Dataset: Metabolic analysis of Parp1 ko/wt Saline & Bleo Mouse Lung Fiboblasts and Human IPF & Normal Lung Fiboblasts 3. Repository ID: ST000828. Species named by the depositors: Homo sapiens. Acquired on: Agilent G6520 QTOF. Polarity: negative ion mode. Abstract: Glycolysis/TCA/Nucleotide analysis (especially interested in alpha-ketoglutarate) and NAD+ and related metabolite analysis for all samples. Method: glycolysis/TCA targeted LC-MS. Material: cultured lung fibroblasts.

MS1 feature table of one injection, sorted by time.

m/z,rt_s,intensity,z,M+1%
270.934,1534,1.0e3,-,-
241.216,1534,8.1e2,-,-
191.019,1534,7.7e2,-,-
119.136,1537,1.1e3,-,-
306.074,1538,9.1e2,-,-
192.901,1538,8.2e2,-,-
312.905,1539,1.9e3,1,36
260.919,1540,7.8e2,-,-
984.006,1541,1.3e3,-,-
194.940,1541,1.1e3,-,-
176.981,1541,8.7e2,-,-
234.923,1542,1.0e3,-,-
248.042,1542,8.1e2,-,-
192.903,1543,8.6e2,-,-
288.908,1547,1.4e3,-,-
192.957,1547,1.0e3,-,-
176.046,1548,9.7e2,-,-
259.919,1548,9.0e2,-,-
310.900,1549,9.8e2,-,-
176.985,1549,8.0e2,-,-
192.901,1551,7.9e2,-,-
248.887,1552,7.4e2,-,-
234.921,1554,1.2e3,-,-
248.045,1554,7.5e2,-,-
1080.012,1554,7.2e2,-,-
191.020,1555,9.9e2,-,-
230.914,1555,8.1e2,-,-
305.023,1555,7.4e2,-,-
256.238,1556,9.4e2,-,-
136.936,1557,3.1e3,-,-
558.062,1557,8.7e2,-,-
332.915,1557,8.6e2,-,-
306.076,1558,1.0e3,-,-
288.908,1559,1.6e3,-,-
959.996,1560,2.7e3,-,-
785.973,1560,9.1e2,-,-
119.135,1563,1.1e3,-,-
209.932,1563,9.0e2,-,-
156.989,1563,8.3e2,-,-
310.896,1563,7.2e2,-,-
270.934,1564,1.1e3,-,-
364.888,1564,7.5e2,-,-
330.916,1565,2.2e3,-,-
174.954,1566,2.7e3,-,-
312.907,1567,2.3e3,-,-
984.015,1568,9.8e2,-,-
310.902,1568,7.6e2,-,-
332.913,1570,1.1e3,-,-
286.910,1572,3.1e3,1,23
257.924,1572,1.5e3,-,-
209.933,1572,1.1e3,-,-
314.906,1572,1.1e3,-,-
276.931,1575,8.0e2,-,-
152.937,1575,7.5e2,-,-
336.897,1577,2.0e3,-,-
292.892,1577,1.4e3,-,-
857.980,1577,8.1e2,-,-
192.903,1578,9.6e2,-,-
306.074,1579,1.0e3,-,-
192.955,1581,8.3e2,-,-
306.853,1581,7.3e2,-,-
1063.019,1582,8.1e2,-,-
1034.989,1582,7.2e2,-,-
230.916,1585,7.9e2,-,-
325.017,1585,7.7e2,-,-
806.230,1585,7.6e2,-,-
234.920,1590,1.3e3,-,-
312.903,1593,1.1e3,-,-
186.973,1593,7.9e2,-,-
257.925,1594,9.0e2,-,-
292.890,1601,1.7e3,-,-
156.944,1601,1.3e3,-,-
246.886,1601,8.6e2,-,-
173.957,1602,3.1e3,-,-
176.983,1602,9.2e2,-,-
959.992,1604,2.3e3,-,-
132.937,1604,8.5e2,-,-
255.821,1605,9.6e2,-,-
785.976,1605,8.6e2,-,-
312.907,1605,7.9e2,-,-
128.036,1606,1.0e3,-,-
310.899,1606,9.4e2,-,-
174.954,1607,2.5e3,-,-
155.946,1608,1.6e3,-,-
343.070,1608,1.3e3,-,-
1063.013,1608,8.4e2,-,-
219.844,1608,7.2e2,-,-
156.946,1609,1.0e3,-,-
152.938,1609,9.1e2,-,-
306.074,1609,7.7e2,-,-
270.882,1610,8.2e2,-,-
119.135,1611,1.1e3,-,-
257.819,1611,8.8e2,-,-
1031.012,1612,1.4e3,-,-
285.099,1614,1.7e3,-,-
94.980,1614,7.6e2,-,-
513.296,1616,7.6e2,-,-
176.983,1616,7.2e2,-,-
261.057,1617,1.9e3,-,-
208.074,1620,9.6e2,-,-
281.247,1623,2.0e3,-,-
261.054,1624,1.4e3,-,-
293.177,1624,9.9e2,-,-
514.670,1624,9.9e2,-,-
525.663,1624,7.7e2,-,-
857.965,1626,1.1e3,-,-
1005.967,1626,8.8e2,-,-
1080.013,1626,8.6e2,-,-
248.043,1626,7.9e2,-,-
489.285,1626,7.8e2,-,-
115.076,1627,1.1e3,-,-
208.070,1627,1.0e3,-,-
635.356,1627,7.7e2,-,-
487.285,1628,1.2e3,-,-
433.291,1628,1.0e3,-,-
241.217,1629,1.9e3,-,-
470.255,1629,8.9e2,-,-
271.156,1629,8.0e2,-,-
325.183,1631,1.2e3,-,-
116.968,1631,1.1e3,-,-
1177.237,1631,7.7e2,-,-
197.806,1631,7.4e2,-,-
807.987,1632,2.3e3,-,-
605.996,1632,1.9e3,-,-
253.217,1632,1.2e3,-,-
121.034,1632,7.7e2,-,-
887.985,1632,7.6e2,-,-
263.050,1633,9.2e2,-,-
351.219,1635,1.1e3,-,-
171.102,1635,8.3e2,-,-
255.823,1636,8.4e2,-,-
330.915,1638,7.5e2,-,-
176.984,1639,7.8e2,-,-
210.929,1641,2.3e3,-,-
325.183,1642,1.2e3,-,-
249.159,1642,8.8e2,-,-
959.997,1643,2.6e3,-,-
674.486,1643,1.6e3,-,-
581.952,1643,1.0e3,-,-
305.021,1643,9.1e2,-,-
755.980,1643,7.5e2,-,-
235.180,1644,2.1e3,-,-
696.468,1644,7.9e2,-,-
487.285,1645,9.6e2,-,-
984.005,1647,1.4e3,-,-
789.546,1647,9.5e2,-,-
208.073,1648,8.5e2,-,-
697.476,1648,8.4e2,-,-
959.516,1649,7.4e2,-,-
285.099,1651,1.8e3,-,-
793.524,1651,8.6e2,-,-
263.050,1651,8.5e2,-,-
725.506,1652,1.1e3,-,-
836.540,1652,9.6e2,-,-
132.935,1652,7.8e2,-,-
1008.007,1652,7.4e2,-,-
755.988,1653,7.8e2,-,-
174.988,1653,7.7e2,-,-
701.510,1654,1.5e3,-,-
325.017,1654,8.1e2,-,-
747.512,1655,3.0e3,-,-
674.482,1655,1.8e3,1,58
423.091,1655,8.4e2,1,38
885.547,1656,2.2e3,1,57
788.541,1656,2.0e3,-,-
745.499,1656,1.6e3,-,-
810.527,1656,1.4e3,-,-
672.468,1656,1.0e3,-,-
209.932,1656,7.3e2,-,-
723.496,1657,2.6e3,-,-
721.491,1657,1.9e3,-,-
746.508,1657,1.9e3,-,-
834.525,1657,1.4e3,1,64
1063.026,1657,7.6e2,-,-
248.044,1658,1.1e3,-,-
271.155,1658,9.7e2,-,-
288.907,1658,9.2e2,-,-
177.037,1658,8.0e2,-,-
762.523,1658,7.2e2,-,-
671.464,1659,2.1e3,-,-
619.432,1659,8.4e2,-,-
738.504,1659,7.9e2,-,-
702.513,1659,7.3e2,-,-
265.147,1660,1.1e3,-,-
199.167,1660,8.1e2,-,-
969.004,1660,7.9e2,-,-
380.984,1660,7.1e2,-,-
699.494,1661,1.8e3,-,-
299.003,1661,8.9e2,-,-
720.476,1661,8.8e2,-,-
339.031,1661,8.4e2,-,-
174.989,1662,8.9e2,-,-
811.528,1663,8.7e2,-,-
793.540,1664,1.1e3,-,-
700.502,1664,8.8e2,-,-
487.279,1664,8.7e2,-,-
719.471,1665,1.5e3,-,-
722.504,1666,1.8e3,-,-
748.521,1666,1.8e3,-,-
274.052,1666,7.9e2,-,-
675.489,1667,9.4e2,-,-
791.552,1667,7.7e2,-,-
312.172,1668,1.1e3,-,-
171.134,1668,9.6e2,-,-
253.217,1668,9.3e2,-,-
130.087,1668,8.8e2,-,-
695.463,1669,1.8e3,-,-
724.496,1669,1.7e3,-,-
770.527,1669,8.6e2,-,-
265.144,1669,8.3e2,-,-
764.533,1670,7.2e2,-,-
838.558,1671,8.8e2,-,-
339.026,1671,8.5e2,-,-
795.548,1671,7.9e2,-,-
156.943,1671,7.3e2,-,-
766.528,1672,1.5e3,-,-
750.537,1672,1.3e3,-,-
325.022,1673,8.3e2,-,-
793.562,1674,1.2e3,-,-
263.053,1674,8.4e2,-,-
176.985,1676,8.5e2,-,-
174.988,1676,7.8e2,-,-
116.969,1677,1.3e3,-,-
171.138,1678,1.2e3,-,-
177.037,1679,8.8e2,-,-
789.541,1679,8.1e2,-,-
253.219,1680,8.7e2,-,-
820.575,1680,7.7e2,-,-
790.551,1681,1.6e3,-,-
312.171,1681,1.3e3,-,-
208.071,1681,1.3e3,-,-
818.577,1681,1.1e3,-,-
258.919,1681,1.1e3,-,-
767.528,1681,9.3e2,-,-
345.084,1682,8.1e2,-,-
700.514,1682,7.9e2,-,-
768.530,1683,1.8e3,1,60
305.021,1683,8.2e2,-,-
299.002,1684,8.3e2,-,-
774.541,1684,8.1e2,-,-
789.548,1684,7.6e2,-,-
279.232,1684,7.3e2,-,-
844.597,1684,7.3e2,1,58
749.518,1685,9.6e2,-,-
325.013,1685,9.1e2,-,-
288.910,1685,8.6e2,-,-
156.989,1685,7.9e2,-,-
725.505,1686,1.0e3,-,-
121.031,1686,9.1e2,-,-
325.021,1687,1.2e3,-,-
265.147,1687,1.1e3,-,-
816.567,1688,1.0e3,1,43
325.183,1689,1.4e3,-,-
309.173,1689,8.2e2,-,-
793.572,1691,1.2e3,-,-
791.554,1692,8.0e2,-,-
795.551,1692,7.9e2,-,-
696.470,1692,7.5e2,-,-
339.028,1694,8.7e2,-,-
274.049,1695,1.0e3,-,-
794.552,1696,1.8e3,-,-
176.044,1696,1.6e3,-,-
572.477,1696,9.4e2,1,46
345.088,1696,9.1e2,-,-
258.917,1696,8.7e2,-,-
174.989,1697,9.2e2,-,-
279.229,1697,7.4e2,-,-
738.507,1697,7.2e2,-,-
792.565,1698,2.5e3,-,-
767.533,1698,8.3e2,-,-
316.059,1698,7.1e2,-,-
248.039,1702,1.2e3,-,-
959.992,1704,2.9e3,-,-
312.172,1704,1.1e3,-,-
728.996,1704,1.1e3,-,-
293.177,1705,2.2e3,-,-
1008.003,1705,7.3e2,-,-
844.607,1706,9.7e2,-,-
176.983,1706,7.1e2,-,-
174.954,1707,1.1e3,-,-
171.138,1708,9.5e2,-,-
258.922,1709,7.6e2,-,-
693.969,1709,7.5e2,-,-
173.957,1710,1.0e3,-,-
790.561,1712,9.3e2,-,-
174.987,1712,8.7e2,-,-
810.526,1712,8.0e2,-,-
274.049,1713,1.2e3,-,-
701.511,1714,8.3e2,-,-
983.992,1715,1.4e3,-,-
857.973,1715,1.3e3,-,-
208.070,1715,1.1e3,-,-
725.514,1715,8.8e2,-,-
749.523,1715,7.3e2,-,-
770.529,1717,7.4e2,-,-
253.217,1719,9.8e2,-,-
325.013,1720,8.1e2,-,-
227.201,1721,1.5e3,-,-
339.031,1721,8.3e2,-,-
208.069,1722,1.1e3,-,-
1034.989,1722,9.3e2,-,-
674.482,1723,9.3e2,-,-
223.021,1723,7.5e2,-,-
269.247,1723,7.4e2,-,-
176.986,1726,9.1e2,-,-
271.087,1726,7.1e2,-,-
183.006,1727,7.2e2,-,-
174.957,1728,1.1e3,-,-
121.030,1728,7.5e2,-,-
173.005,1729,1.4e3,-,-
846.644,1729,7.4e2,-,-
257.819,1729,7.2e2,-,-
794.554,1730,1.1e3,-,-
156.988,1730,7.4e2,-,-
116.970,1731,1.3e3,-,-
263.051,1731,1.1e3,-,-
325.015,1731,9.0e2,-,-
305.022,1731,8.1e2,-,-
129.091,1732,8.1e2,-,-
177.041,1732,7.4e2,-,-
648.464,1732,7.4e2,-,-
193.053,1733,1.9e3,-,-
785.976,1734,8.3e2,-,-
685.601,1734,8.2e2,-,-
248.042,1736,1.4e3,-,-
176.043,1737,1.4e3,-,-
171.102,1737,9.1e2,-,-
171.137,1738,1.4e3,-,-
325.019,1738,9.8e2,-,-
345.088,1738,8.3e2,-,-
423.091,1738,7.9e2,-,-
174.989,1739,9.4e2,-,-
263.051,1740,1.4e3,-,-
685.597,1740,1.2e3,-,-
152.936,1740,8.0e2,-,-
279.230,1741,7.2e2,-,-
265.148,1743,9.0e2,-,-
152.934,1744,8.4e2,-,-
656.572,1744,7.8e2,-,-
299.001,1745,9.2e2,-,-
174.954,1746,8.2e2,-,-
680.572,1746,7.5e2,-,-
248.045,1748,1.2e3,-,-
253.214,1748,1.1e3,-,-
941.008,1748,7.2e2,-,-
263.054,1749,1.3e3,-,-
253.217,1750,9.4e2,-,-
121.031,1750,9.0e2,-,-
325.020,1750,8.9e2,-,-
339.030,1751,8.6e2,-,-
293.178,1753,2.1e3,1,19
136.891,1753,9.7e2,-,-
279.234,1753,7.8e2,-,-
271.160,1753,7.3e2,-,-
265.145,1754,9.9e2,-,-
208.070,1755,1.6e3,-,-
253.213,1755,1.6e3,-,-
223.021,1757,7.2e2,-,-
325.018,1760,8.0e2,-,-
263.051,1761,1.2e3,-,-
305.018,1761,1.1e3,-,-
723.978,1761,1.0e3,-,-
1046.007,1761,7.7e2,-,-
999.015,1761,7.4e2,-,-
807.988,1762,1.8e3,-,-
284.266,1762,1.3e3,-,-
151.053,1762,7.9e2,-,-
940.998,1762,7.4e2,-,-
210.928,1763,1.7e3,-,-
176.045,1763,1.6e3,-,-
177.038,1763,8.2e2,-,-
792.567,1763,7.6e2,-,-
115.075,1764,1.3e3,-,-
121.031,1766,8.0e2,-,-
656.575,1770,1.0e3,-,-
248.043,1771,1.5e3,-,-
130.089,1771,7.6e2,-,-
725.506,1772,1.1e3,-,-
656.572,1772,8.1e2,-,-
171.101,1772,7.1e2,-,-
682.588,1774,2.5e3,-,-
265.147,1774,1.1e3,-,-
130.086,1774,9.2e2,-,-
92.928,1774,8.8e2,-,-
345.087,1774,8.4e2,-,-
299.001,1775,1.1e3,-,-
269.247,1776,8.1e2,-,-
325.016,1777,9.5e2,-,-
312.172,1777,8.6e2,-,-
423.088,1777,7.4e2,-,-
303.234,1777,7.2e2,-,-
258.920,1779,1.1e3,-,-
177.035,1781,7.7e2,-,-
683.591,1782,1.2e3,-,-
347.009,1782,8.3e2,-,-
603.953,1782,7.9e2,-,-
183.002,1782,7.2e2,-,-
959.980,1783,2.5e3,1,24
176.042,1783,1.5e3,-,-
250.036,1783,7.3e2,-,-
